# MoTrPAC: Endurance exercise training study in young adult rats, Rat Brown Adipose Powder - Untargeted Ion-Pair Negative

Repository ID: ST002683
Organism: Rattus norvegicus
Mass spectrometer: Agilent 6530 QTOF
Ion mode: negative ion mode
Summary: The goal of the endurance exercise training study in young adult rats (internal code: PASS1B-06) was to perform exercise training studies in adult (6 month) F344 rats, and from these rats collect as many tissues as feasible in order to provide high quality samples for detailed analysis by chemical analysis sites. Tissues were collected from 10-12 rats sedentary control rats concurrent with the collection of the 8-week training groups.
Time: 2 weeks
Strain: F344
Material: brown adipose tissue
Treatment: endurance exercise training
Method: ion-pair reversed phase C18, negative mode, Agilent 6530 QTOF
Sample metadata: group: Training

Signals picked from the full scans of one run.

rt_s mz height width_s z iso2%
87 349.092 6.2e3 8 1 42
87 112.988 5.9e3 10 - -
87 129.020 5.3e3 10 - -
87 292.034 4.8e3 12 - -
87 239.115 4.7e3 15 - -
87 611.144 3.9e3 8 - -
87 346.059 3.2e3 10 - -
87 57.036 3.2e3 9 - -
87 436.058 2.6e3 12 - -
87 260.150 2.5e3 6 - -
87 313.011 2.4e3 13 - -
88 274.061 8.0e3 11 1 -
88 331.119 5.8e3 9 1 48
88 226.083 4.7e3 6 - -
88 343.163 4.5e3 5 - -
88 413.125 4.3e3 9 - -
88 412.118 4.2e3 7 - -
88 111.009 3.6e3 9 - -
88 355.059 3.1e3 13 - -
88 232.013 2.8e3 11 - -
88 289.070 2.5e3 7 - -
88 488.151 2.3e3 9 - -
88 470.178 2.2e3 6 - -
89 296.135 5.8e3 9 - -
89 142.999 5.6e3 13 - -
89 374.037 4.1e3 11 - -
89 431.095 3.0e3 11 - -
89 361.078 2.8e3 11 - -
89 456.044 2.1e3 12 - -
89 495.126 2.0e3 8 - -
90 356.065 4.8e3 9 1 -
90 377.043 2.2e3 10 - -
90 294.030 2.2e3 13 - -
91 437.063 2.3e3 10 - -
91 456.039 2.0e3 9 - -
92 810.162 2.1e3 13 - -
94 669.145 2.8e3 12 - -
94 506.143 2.8e3 8 - -
95 222.015 4.0e3 16 - -
95 486.077 2.6e3 17 - -
97 605.116 3.4e3 9 - -
97 627.097 3.2e3 15 - -
97 318.985 2.2e3 15 - -
97 422.966 2.1e3 10 - -
98 303.013 8.7e3 10 1 -
98 281.031 6.3e3 9 - -
98 444.032 4.9e3 9 - -
98 466.013 3.0e3 9 - -
98 379.000 3.0e3 8 1 -
98 239.938 2.4e3 9 - -
98 585.051 2.2e3 9 - -
99 319.984 7.7e3 10 1 -
99 383.097 4.1e3 6 - -
99 255.953 3.1e3 12 - -
99 385.016 2.7e3 6 - -
99 460.001 2.4e3 18 - -
99 419.959 2.3e3 9 - -
100 298.003 3.5e3 10 - -
100 333.120 3.0e3 9 - -
101 395.971 2.6e3 10 - -
102 401.986 4.5e3 9 1 -
102 337.957 2.6e3 10 - -
102 477.973 2.5e3 12 - -
102 574.948 2.4e3 8 - -
102 495.944 2.1e3 10 - -
103 243.063 4.3e3 5 - -
104 193.023 2.9e3 10 - -
104 269.010 2.5e3 6 - -
105 311.045 5.4e3 8 - -
105 282.053 3.7e3 5 - -
106 211.001 3.7e3 11 - -
106 263.984 3.4e3 11 - -
106 483.990 3.0e3 22 - -
106 149.047 2.3e3 6 - -
107 957.970 5.7e3 6 - -
107 326.002 4.4e3 16 - -
107 61.989 3.9e3 5 - -
107 1079.944 3.6e3 5 - -
107 646.004 3.5e3 7 - -
107 805.990 3.1e3 5 - -
107 653.024 2.7e3 9 - -
108 395.062 9.1e3 8 1 -
108 477.065 7.5e3 9 1 16
108 233.021 6.3e3 9 - -
108 328.107 5.2e3 8 - -
108 413.035 4.4e3 7 - -
108 415.033 3.2e3 7 - -
108 483.082 3.0e3 8 - -
108 659.042 2.8e3 8 1 54
108 287.963 2.4e3 9 - -
108 482.081 2.3e3 7 - -
108 584.064 2.1e3 7 - -
108 648.096 2.1e3 7 - -
108 452.974 2.0e3 9 - -
109 470.039 8.5e3 10 1 -
109 324.006 6.8e3 9 - -
109 559.068 5.2e3 7 - -
109 495.038 4.7e3 8 - -
109 295.040 4.6e3 8 - -
109 484.091 4.1e3 7 - -
